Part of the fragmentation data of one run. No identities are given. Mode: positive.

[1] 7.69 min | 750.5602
750.558 100
88.113 16
184.079 2

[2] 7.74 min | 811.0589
751.579 100
627.586 64
184.073 12
626.583 10
750.577 6

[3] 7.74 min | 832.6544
832.659 100
774.635 22
612.609 9
649.519 8
803.124 6
184.073 6
630.618 4
355.073 2
773.489 2
426.327 1
691.592 1
517.850 1
390.370 1

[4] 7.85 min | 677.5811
677.583 100
59.063 33
579.534 22
619.557 3

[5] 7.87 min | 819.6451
819.647 100
184.073 23
760.615 19
761.609 12
761.576 11
636.640 7
817.006 7
777.600 6
816.681 5
813.659 5
760.645 5
185.068 4

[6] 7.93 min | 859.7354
801.683 100
184.074 18
859.733 15

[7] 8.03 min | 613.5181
578.521 100
340.293 34
313.274 32
314.278 29
339.289 25
577.517 12
596.532 7

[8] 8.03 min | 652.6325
652.634 100
634.618 61
617.563 29
547.480 26
575.497 23
381.296 22
59.063 21
355.317 17
617.525 15
379.289 15
264.271 12
355.285 11
338.277 11
263.246 11
604.600 7
337.276 5
616.633 4
236.243 2

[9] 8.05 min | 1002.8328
391.284 100
577.518 59
612.556 50
1002.832 17
149.024 14
339.289 12
313.273 11
279.160 7
595.527 6
167.034 5
408.311 3
261.149 3

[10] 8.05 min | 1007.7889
617.508 100
413.264 69
1007.787 47
710.576 2

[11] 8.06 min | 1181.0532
577.515 100
612.553 83
551.500 59
1181.059 31
313.274 27
586.535 26
339.287 18
369.349 13
1163.826 11
595.525 10
802.700 8
1145.815 7
569.522 7
617.502 6
638.575 5
586.451 5
369.386 5
639.573 4
369.364 4
824.667 3
1163.880 3
569.501 3

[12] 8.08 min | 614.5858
579.525 100
340.293 11
578.521 11
314.278 10
315.279 7
341.295 7
339.286 6
313.272 5
597.539 4
577.517 3

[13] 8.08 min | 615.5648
580.529 100
579.525 16
314.276 15
615.573 14
315.283 9
341.296 7
342.302 6
340.303 6
316.277 5
313.276 5
578.505 3
340.287 3
339.297 2
578.528 2
57.076 2

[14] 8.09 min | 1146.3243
1146.324 100
355.070 14
371.101 13
1111.289 12
429.088 11
445.122 10
341.018 4
503.109 3
281.051 3
519.133 2
299.067 2
1095.256 2
577.121 2
359.036 1
295.100 1
223.068 1
415.042 1
297.082 1
267.002 1
221.083 1
1095.232 1
353.941 1

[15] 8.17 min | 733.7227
733.722 100
184.075 32
628.591 30
88.113 16
592.570 12
262.252 5
592.597 5
646.603 3

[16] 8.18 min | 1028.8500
603.535 100
391.283 61
638.569 57
1028.838 18
339.287 14
149.023 13
279.159 7
621.547 7
840.693 4
337.270 4
341.302 4
167.036 3
261.147 3
638.632 2
839.703 2

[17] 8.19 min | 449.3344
59.063 100
428.321 3
255.037 2

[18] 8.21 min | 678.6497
678.650 100
643.557 23
379.279 14
601.531 12
661.450 12
59.063 10
381.302 10
580.542 10
660.628 8
59.073 7
573.474 5
407.311 4
263.237 3
184.080 3
602.570 2
71.088 2
247.198 2

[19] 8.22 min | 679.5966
679.598 100
59.063 45
662.459 5
582.465 4
369.348 4

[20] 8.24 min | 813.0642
184.073 100
632.633 20
264.271 12
184.101 10
627.563 8
630.595 6
185.074 4
649.624 4
632.609 2

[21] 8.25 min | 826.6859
826.674 100
815.699 74
184.074 28
778.610 23
654.618 11
632.633 4
685.606 3
816.705 3
797.146 3
436.342 2

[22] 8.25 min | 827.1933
815.701 100
816.703 82
827.189 61
184.074 43
778.606 39
779.611 22
654.614 16
655.619 8
632.631 6
816.751 3
614.628 3
185.076 2
654.564 2

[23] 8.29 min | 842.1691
842.163 100
184.074 71
812.631 6
783.530 4
614.626 3
632.641 3
632.630 2
526.361 2
837.695 2
125.001 2
823.734 2
778.608 2
833.161 1

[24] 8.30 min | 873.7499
815.700 100
184.073 16
873.753 15
786.595 3

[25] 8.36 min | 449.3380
59.063 100
449.337 81
389.042 3

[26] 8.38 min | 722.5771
499.376 100
705.543 56
722.580 55
673.520 23
645.527 23
415.356 10
471.388 6
705.469 6
581.557 5
233.081 5
369.363 4
291.237 4
616.606 4
379.224 3
88.113 3
282.276 3
102.130 3
645.506 3
235.094 3
205.121 2
59.065 2
332.211 2

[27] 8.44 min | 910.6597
910.669 100
492.369 28
850.643 12
852.674 11
852.707 7
793.625 4
850.589 3
184.071 3
851.657 2
893.708 2
815.374 2
722.602 2
432.349 1
510.383 1
851.700 1
875.716 1
850.482 1
850.677 1
668.591 1

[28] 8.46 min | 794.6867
794.688 100
503.410 10
184.075 7
264.269 7
614.620 6
252.262 5
495.401 4
521.388 3
734.577 2
404.307 2
173.079 2
759.627 2
165.123 2
620.554 2
173.098 1
282.275 1
570.479 1
493.394 1

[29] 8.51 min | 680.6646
680.663 100
663.453 28
59.063 13
551.327 7
607.385 7
381.300 7
495.265 6
604.596 4
383.315 2
439.207 2
407.312 2
603.525 2
575.496 1
264.270 1
670.604 1
662.641 1
575.515 1
409.331 1
663.554 1
645.557 1
547.471 1
263.241 1

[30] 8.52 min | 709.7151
709.717 100
88.113 42
604.609 29
622.610 11
264.268 9
630.642 3
586.604 2
88.079 2
59.062 1
578.330 1
574.589 1
282.274 1
282.304 1
250.256 1

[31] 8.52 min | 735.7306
735.732 100
88.113 30
630.617 24
648.630 8
264.269 6
419.298 2
612.618 2
282.276 2
184.075 2
252.271 2
604.601 2
622.603 1
447.334 1
648.714 1
433.309 1
687.534 1
675.571 1
649.640 1
648.667 1
627.504 1
622.593 1
612.584 1

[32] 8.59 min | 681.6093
664.456 100
608.398 28
576.505 18
552.333 17
496.268 17
408.317 13
59.063 10
407.321 9
384.316 8
663.460 7
551.330 4
575.492 4
495.286 4
369.349 4
383.310 3
579.333 3
382.307 3
604.552 3
607.391 3
495.257 3
439.207 3

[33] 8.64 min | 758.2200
758.219 100
281.051 13
503.106 11
429.086 9
355.071 6
341.017 6
415.034 6
221.085 4
299.062 3
359.030 2
295.105 2
147.066 1
741.193 1
225.042 1
266.998 1
149.046 1
725.162 1
326.970 1
207.033 1

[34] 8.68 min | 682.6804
682.680 100
609.401 28
665.474 27
665.445 24
59.064 20
647.600 19
619.624 18
670.610 17
553.330 15
608.397 13
601.611 9
264.274 9
278.292 7
619.592 6
265.274 4
59.079 4
664.442 3
637.622 3
184.077 2
647.565 2

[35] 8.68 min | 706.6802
706.683 100
59.062 14
601.514 12
573.489 10
385.344 9
547.481 8
671.588 8
630.621 7
409.333 7
411.346 7
689.557 6
333.277 5
519.439 5
461.374 4
407.307 3
413.263 3
385.334 3
463.454 2
407.316 2
339.289 2
648.639 2
601.539 2

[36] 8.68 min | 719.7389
632.633 100
719.733 77
589.453 54
651.642 49
88.113 38
575.441 27
563.440 26
702.499 22
684.610 22
607.473 21
333.201 20
266.285 18
370.355 16
701.682 15
630.270 14
184.079 11
407.360 11
282.273 9
221.123 8

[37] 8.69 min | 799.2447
391.285 100
149.023 43
167.034 24
391.270 22
279.156 16

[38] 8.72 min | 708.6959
708.698 100
59.065 10
589.382 9
387.367 6
386.348 6
593.554 6
369.343 6
408.326 5
667.233 5
667.262 5
645.653 5
631.621 3
667.282 2
645.628 2
385.366 1
302.305 1
88.116 1

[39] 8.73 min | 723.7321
723.731 100
88.114 36
618.619 24
636.630 11
264.270 5
706.494 3
600.613 3
369.353 2
282.282 2
370.355 2
663.470 1
624.631 1
250.254 1
252.268 1
721.443 1

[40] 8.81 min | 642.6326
642.629 100
341.305 44
607.566 40
625.578 3
624.632 1

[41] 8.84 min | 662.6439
644.631 100
662.637 64
262.251 37
626.622 13
280.263 7
250.252 4
614.624 3
264.267 3
290.286 3
276.273 3
382.408 2

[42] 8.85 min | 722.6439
705.504 100
369.351 16
635.537 9
722.649 7
579.346 6
607.573 6
453.209 5
579.374 4
367.349 3
88.115 2
581.561 2
102.128 2
453.233 2

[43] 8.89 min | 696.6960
369.350 100
581.544 58
696.697 56
672.635 19
293.211 11
633.651 10
633.628 9
679.574 9
59.063 8
311.224 8
579.539 6
264.267 6
651.653 5
265.269 5
679.552 4
287.263 4
381.317 3
175.145 3
147.117 3
632.643 3
638.649 3
651.620 2

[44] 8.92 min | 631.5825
631.587 100
631.529 16
631.494 10
631.457 9
631.345 4
631.402 4
631.470 4
631.303 4

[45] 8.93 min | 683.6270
578.527 100
384.323 67
383.320 66
409.331 49
386.354 48
410.337 42
620.619 28
59.063 26
666.463 20
648.627 12
385.341 12
681.408 9
665.659 9
370.353 9
367.339 9
385.356 8
266.252 8
72.056 7
665.700 6
159.114 6
468.418 5
411.346 5

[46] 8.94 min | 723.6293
706.498 100
632.638 48
723.620 41
650.643 23
663.525 21
264.269 18
323.228 15
369.353 12
650.662 11
580.360 10
579.366 9
341.240 5
74.096 5
607.394 5
602.627 5
282.274 5
663.479 4
626.558 4
608.585 4
59.062 4
705.569 3
705.483 3

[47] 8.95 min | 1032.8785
391.287 100
607.564 71
632.633 61
650.652 41
642.606 26
928.578 16
149.025 14
928.595 14
672.625 14
972.847 13
279.159 13
673.627 12
937.583 10
607.599 9
972.623 8
937.514 7
937.559 7
954.569 6
383.200 6
674.635 6
748.602 5
955.569 5

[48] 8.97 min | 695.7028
580.535 100
632.635 60
264.270 23
650.645 15
650.626 6
614.624 5
660.593 4
282.282 4
678.540 4
579.536 3
695.704 2

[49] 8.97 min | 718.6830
632.636 100
264.268 42
650.634 18
650.647 15
614.607 8
650.692 5
701.496 4
282.268 4
252.269 4

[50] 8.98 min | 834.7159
834.724 100
537.451 25
561.446 24
563.462 15
184.073 12
575.505 12
547.467 11
817.682 11
728.584 10
535.431 10
521.452 9
589.473 8
591.491 7
774.611 7
549.488 5
355.065 5
617.497 5
444.397 4
775.510 4
672.616 4
774.643 4
774.569 4

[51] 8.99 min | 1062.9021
672.624 100
1062.900 44
413.267 12
1045.837 4

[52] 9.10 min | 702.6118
702.615 100
371.107 11
355.073 7
686.650 6
281.053 6
445.124 5
684.677 4
297.079 4
367.347 3
333.197 3
369.353 3
686.626 3
184.072 3
660.332 2
333.210 2
439.263 2
429.081 2
429.100 2
685.566 2
450.357 2
334.213 2
341.018 2

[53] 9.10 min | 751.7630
751.763 100
88.114 32
646.649 23
710.388 12
664.664 12
652.660 9
634.648 5
278.285 3
628.639 3
432.347 3
296.288 1
89.114 1
665.510 1
709.376 1
451.372 1

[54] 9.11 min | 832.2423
832.238 100
355.070 25
281.052 7
429.089 4
503.106 4
415.038 4
221.086 3
566.432 3
341.017 3
577.123 2
359.028 1
299.063 1
600.503 1
567.421 1
829.567 1
369.118 1
184.075 1
813.707 1
564.408 1
285.113 1
799.182 1
503.128 1

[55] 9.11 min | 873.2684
873.263 100
855.724 34
786.596 23
813.240 19
184.072 15
785.653 11
687.635 10
785.604 9
854.712 3
575.464 2
59.061 2

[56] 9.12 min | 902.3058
902.299 100
868.719 64
88.114 51
184.073 27
814.682 27
902.314 19
884.694 9
185.076 8

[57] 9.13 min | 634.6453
634.649 100
616.634 26
266.286 16
368.389 10
266.180 6
265.175 4
284.298 4
616.677 2
337.276 2
88.114 2
617.424 2
617.447 1
617.612 1

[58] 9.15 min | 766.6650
749.569 100
619.505 91
88.115 90
184.075 77
749.501 64
581.528 57
102.127 52
707.524 42
581.553 38
580.532 25
103.132 16
133.086 12
480.334 11

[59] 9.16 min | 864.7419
829.710 100
864.749 14
573.489 11
565.426 9
575.499 8
549.486 7
601.517 6
605.448 4
847.735 4
811.742 4
763.586 4
563.409 4
547.470 3
285.112 3
551.489 3
605.437 3
301.141 3
577.516 3
591.516 2
811.712 2

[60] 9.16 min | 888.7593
888.755 100
853.725 85
597.482 14
871.727 14
591.494 12
575.500 10
571.468 10
590.489 9
589.477 9
615.492 6
601.513 6
599.509 5
577.526 5
588.473 5
603.524 5
617.501 5
573.475 4
602.517 4
870.745 4
835.705 3
614.460 3
600.497 3

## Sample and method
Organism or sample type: Homo sapiens
Time: visit 1
Clinical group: metabolic syndrome
Material: plasma
Title: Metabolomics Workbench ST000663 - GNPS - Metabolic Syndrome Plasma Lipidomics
